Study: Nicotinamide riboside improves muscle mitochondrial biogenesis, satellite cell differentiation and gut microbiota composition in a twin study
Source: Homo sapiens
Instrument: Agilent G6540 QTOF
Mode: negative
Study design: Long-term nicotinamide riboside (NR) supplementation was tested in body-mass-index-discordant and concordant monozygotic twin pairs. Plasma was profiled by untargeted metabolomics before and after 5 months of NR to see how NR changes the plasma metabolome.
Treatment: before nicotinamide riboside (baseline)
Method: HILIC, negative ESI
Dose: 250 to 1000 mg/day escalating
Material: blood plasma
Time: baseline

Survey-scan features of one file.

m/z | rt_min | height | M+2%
1021.019 | 0.48 | 9.0e2 | -
861.011 | 0.48 | 9.0e2 | -
943.011 | 0.48 | 9.0e2 | -
847.001 | 0.48 | 8.8e2 | -
929.010 | 0.48 | 8.8e2 | -
857.008 | 0.48 | 8.6e2 | -
909.013 | 0.48 | 8.5e2 | -
1031.012 | 0.48 | 8.3e2 | -
761.004 | 0.49 | 1.2e3 | -
250.992 | 0.49 | 1.2e3 | -
242.989 | 0.49 | 1.1e3 | -
789.003 | 0.49 | 1.1e3 | -
689.007 | 0.49 | 1.1e3 | -
949.005 | 0.49 | 1.0e3 | -
738.997 | 0.49 | 9.7e2 | -
825.005 | 0.49 | 9.3e2 | -
873.007 | 0.49 | 9.1e2 | -
969.010 | 0.49 | 9.0e2 | -
863.013 | 0.49 | 8.5e2 | -
905.014 | 0.49 | 8.2e2 | -
833.008 | 0.50 | 1.2e3 | -
741.001 | 0.50 | 1.2e3 | -
723.004 | 0.50 | 1.1e3 | -
278.994 | 0.50 | 1.1e3 | -
706.997 | 0.50 | 1.1e3 | -
781.005 | 0.50 | 1.0e3 | -
981.009 | 0.50 | 8.0e2 | -
626.996 | 0.51 | 1.2e3 | -
885.015 | 0.51 | 1.0e3 | -
851.009 | 0.51 | 9.2e2 | -
240.990 | 0.51 | 8.4e2 | -
296.999 | 0.52 | 1.2e3 | -
795.006 | 0.52 | 1.2e3 | -
716.997 | 0.52 | 1.1e3 | -
853.009 | 0.52 | 1.1e3 | -
751.006 | 0.52 | 1.0e3 | -
1017.021 | 0.52 | 8.3e2 | -
675.001 | 0.53 | 1.1e3 | -
701.006 | 0.53 | 1.1e3 | -
941.015 | 0.53 | 9.6e2 | -
903.008 | 0.54 | 9.5e2 | -
977.012 | 0.54 | 8.4e2 | -
756.994 | 0.54 | 8.2e2 | -
893.010 | 0.55 | 9.6e2 | -
683.007 | 0.55 | 9.6e2 | -
602.990 | 0.55 | 8.3e2 | -
538.994 | 0.56 | 1.1e3 | -
965.011 | 0.56 | 9.4e2 | -
600.993 | 0.57 | 9.1e2 | -
1005.019 | 0.57 | 7.8e2 | -
793.012 | 0.57 | 7.7e2 | -
504.995 | 0.58 | 9.9e2 | -
248.998 | 0.58 | 8.6e2 | -
933.004 | 0.58 | 8.4e2 | -
787.003 | 0.58 | 8.4e2 | -
628.999 | 0.59 | 1.0e3 | -
250.992 | 0.59 | 1.0e3 | -
812.997 | 0.59 | 8.2e2 | -
752.999 | 0.59 | 7.9e2 | -
652.996 | 0.59 | 7.8e2 | -
921.004 | 0.60 | 9.0e2 | -
968.993 | 0.60 | 8.1e2 | -
847.008 | 0.61 | 8.2e2 | -
384.992 | 0.63 | 1.1e3 | -
602.999 | 0.63 | 1.0e3 | -
608.992 | 0.63 | 9.1e2 | -
789.000 | 0.63 | 9.1e2 | -
296.995 | 0.64 | 1.1e3 | -
553.005 | 0.64 | 9.5e2 | -
266.989 | 0.64 | 8.8e2 | -
224.997 | 0.65 | 1.2e3 | -
715.006 | 0.65 | 1.2e3 | -
286.995 | 0.65 | 1.1e3 | -
596.999 | 0.65 | 1.1e3 | -
574.995 | 0.65 | 1.0e3 | -
254.988 | 0.65 | 9.8e2 | -
330.993 | 0.65 | 9.8e2 | -
913.008 | 0.65 | 9.3e2 | -
717.006 | 0.65 | 9.3e2 | -
837.004 | 0.65 | 9.1e2 | -
905.013 | 0.65 | 8.5e2 | -
949.007 | 0.65 | 8.5e2 | -
827.011 | 0.65 | 8.3e2 | -
901.009 | 0.65 | 8.1e2 | -
598.998 | 0.66 | 1.2e3 | -
552.995 | 0.66 | 1.1e3 | -
304.992 | 0.66 | 1.1e3 | -
280.985 | 0.66 | 1.1e3 | -
593.006 | 0.66 | 1.1e3 | -
615.003 | 0.66 | 1.1e3 | -
651.003 | 0.66 | 1.1e3 | -
404.996 | 0.66 | 1.1e3 | -
689.004 | 0.66 | 9.3e2 | -
845.003 | 0.66 | 8.9e2 | -
713.009 | 0.66 | 8.0e2 | -
190.994 | 0.66 | 7.9e2 | -
352.994 | 0.67 | 1.2e3 | -
719.002 | 0.67 | 1.0e3 | -
697.006 | 0.67 | 9.5e2 | -
176.998 | 0.67 | 9.2e2 | -
283.000 | 0.67 | 9.0e2 | -
826.998 | 0.67 | 8.4e2 | -
238.998 | 0.67 | 8.1e2 | -
394.987 | 0.68 | 1.2e3 | -
348.996 | 0.68 | 1.2e3 | -
360.993 | 0.68 | 1.2e3 | -
366.994 | 0.68 | 9.8e2 | -
638.998 | 0.68 | 9.8e2 | -
392.987 | 0.68 | 9.4e2 | -
733.007 | 0.68 | 8.6e2 | -
420.995 | 0.69 | 1.2e3 | -
424.988 | 0.69 | 1.2e3 | -
334.993 | 0.69 | 1.2e3 | -
250.994 | 0.69 | 1.1e3 | -
711.009 | 0.69 | 1.0e3 | -
284.995 | 0.69 | 1.0e3 | -
705.007 | 0.69 | 1.0e3 | -
131.071 | 0.69 | 1.0e3 | -
460.995 | 0.69 | 9.5e2 | -
753.012 | 0.69 | 9.3e2 | -
261.000 | 0.69 | 8.8e2 | -
212.995 | 0.70 | 1.1e3 | -
288.998 | 0.70 | 1.1e3 | -
543.001 | 0.70 | 1.0e3 | -
246.998 | 0.70 | 9.5e2 | -
867.006 | 0.70 | 8.8e2 | -
208.984 | 0.70 | 8.0e2 | -
735.008 | 0.71 | 1.1e3 | -
431.001 | 0.71 | 1.1e3 | -
592.999 | 0.71 | 9.4e2 | -
792.531 | 0.71 | 9.0e2 | -
240.993 | 0.71 | 8.5e2 | -
241.009 | 0.71 | 8.3e2 | -
871.010 | 0.71 | 8.0e2 | -
504.999 | 0.72 | 1.2e3 | -
813.007 | 0.72 | 9.4e2 | -
333.000 | 0.73 | 1.2e3 | -
767.003 | 0.73 | 1.2e3 | -
426.987 | 0.73 | 1.1e3 | -
639.003 | 0.73 | 9.7e2 | -
410.999 | 0.73 | 8.5e2 | -
492.996 | 0.74 | 1.2e3 | -
765.010 | 0.74 | 8.1e2 | -
563.008 | 0.75 | 9.1e2 | -
446.991 | 0.76 | 1.2e3 | -
372.992 | 0.76 | 1.2e3 | -
422.997 | 0.76 | 1.1e3 | -
434.995 | 0.76 | 1.1e3 | -
454.995 | 0.76 | 1.1e3 | -
284.996 | 0.76 | 8.8e2 | -
632.996 | 0.77 | 1.2e3 | -
449.002 | 0.77 | 1.2e3 | -
510.999 | 0.77 | 1.1e3 | -
540.999 | 0.77 | 1.0e3 | -
659.006 | 0.77 | 1.0e3 | -
629.007 | 0.77 | 9.9e2 | -
608.995 | 0.77 | 9.6e2 | -
674.996 | 0.77 | 9.0e2 | -
752.996 | 0.77 | 8.3e2 | -
653.008 | 0.77 | 7.8e2 | -
542.994 | 0.78 | 1.1e3 | -
680.999 | 0.78 | 1.1e3 | -
757.005 | 0.78 | 1.0e3 | -
631.241 | 0.78 | 9.1e2 | -
869.009 | 0.78 | 8.6e2 | -
382.994 | 0.79 | 1.1e3 | -
410.992 | 0.79 | 1.0e3 | -
607.008 | 0.79 | 1.0e3 | -
705.001 | 0.79 | 9.5e2 | -
506.995 | 0.79 | 9.4e2 | -
811.001 | 0.79 | 9.3e2 | -
591.005 | 0.79 | 8.8e2 | -
236.979 | 0.79 | 8.3e2 | -
310.994 | 0.79 | 8.2e2 | -
596.993 | 0.79 | 8.1e2 | -
847.018 | 0.79 | 7.9e2 | -
398.994 | 0.80 | 1.1e3 | -
829.011 | 0.80 | 9.5e2 | -
463.004 | 0.80 | 8.5e2 | -
272.997 | 0.80 | 8.5e2 | -
474.995 | 0.81 | 9.0e2 | -
931.007 | 0.81 | 8.2e2 | -
336.990 | 0.82 | 1.1e3 | -
943.007 | 0.82 | 8.6e2 | -
841.006 | 0.83 | 1.0e3 | -
416.994 | 0.83 | 8.5e2 | -
113.989 | 0.83 | 8.1e2 | -
386.986 | 0.83 | 8.0e2 | -
312.993 | 0.84 | 1.1e3 | -
402.994 | 0.84 | 8.3e2 | -
517.005 | 0.85 | 1.1e3 | -
364.996 | 0.86 | 9.6e2 | -
380.999 | 0.87 | 1.0e3 | -
562.998 | 0.87 | 1.0e3 | -
644.992 | 0.87 | 9.8e2 | -
865.015 | 0.88 | 7.8e2 | -
997.007 | 0.88 | 7.8e2 | -
446.998 | 0.89 | 1.1e3 | -
494.996 | 0.89 | 9.8e2 | -
604.995 | 0.89 | 9.8e2 | -
